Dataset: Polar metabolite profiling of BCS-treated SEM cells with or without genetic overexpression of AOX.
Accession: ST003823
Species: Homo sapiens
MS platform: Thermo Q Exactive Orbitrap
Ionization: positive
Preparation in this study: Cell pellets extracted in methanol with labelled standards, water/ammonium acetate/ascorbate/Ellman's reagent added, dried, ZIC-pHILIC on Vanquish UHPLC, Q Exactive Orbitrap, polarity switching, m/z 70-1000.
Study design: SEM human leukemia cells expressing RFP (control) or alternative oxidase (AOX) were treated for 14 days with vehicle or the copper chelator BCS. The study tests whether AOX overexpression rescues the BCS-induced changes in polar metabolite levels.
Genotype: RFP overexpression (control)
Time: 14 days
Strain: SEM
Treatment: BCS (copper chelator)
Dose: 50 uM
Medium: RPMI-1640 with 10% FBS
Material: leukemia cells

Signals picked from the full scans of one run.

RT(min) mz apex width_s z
11.34 221.014 1.8e5 12 -
11.34 397.042 8.1e4 9 -
11.34 199.023 7.8e4 9 -
11.34 137.065 6.6e4 44 -
11.34 199.042 6.1e4 8 -
11.34 236.988 5.2e4 9 -
11.34 266.087 3.7e4 47 -
11.34 387.032 3.5e4 20 -
11.34 414.949 3.4e4 15 -
11.36 293.174 3.4e4 231 -
11.39 362.118 4.1e5 11 1
11.39 429.035 1.0e5 14 -
11.39 75.100 9.6e4 245 -
11.39 375.112 8.2e4 11 -
11.39 160.075 6.5e4 50 -
11.39 335.055 4.8e4 14 -
11.39 294.226 3.6e4 390 -
11.44 175.180 9.8e4 27 -
11.44 744.077 6.1e4 11 -
11.47 470.078 2.4e5 12 1
11.47 597.998 1.2e5 18 1
11.47 287.086 5.2e4 6 -
11.49 350.154 3.8e5 9 1
11.49 343.052 3.8e5 9 1
11.49 175.144 1.3e5 15 -
11.49 631.165 1.0e5 8 -
11.49 363.149 6.9e4 9 -
11.49 330.028 4.5e4 41 -
11.49 492.061 3.7e4 9 -
11.52 231.010 2.1e5 17 -
11.52 246.984 7.8e4 17 -
11.52 482.995 5.6e4 18 -
11.52 408.159 3.9e4 6 -
11.54 181.008 2.3e5 23 -
11.54 404.023 1.2e5 14 -
11.54 196.982 4.7e4 21 -
11.57 232.042 5.8e4 35 -
11.57 309.039 5.2e4 130 -
11.57 262.139 4.2e4 9 -
11.57 186.196 3.8e4 271 -
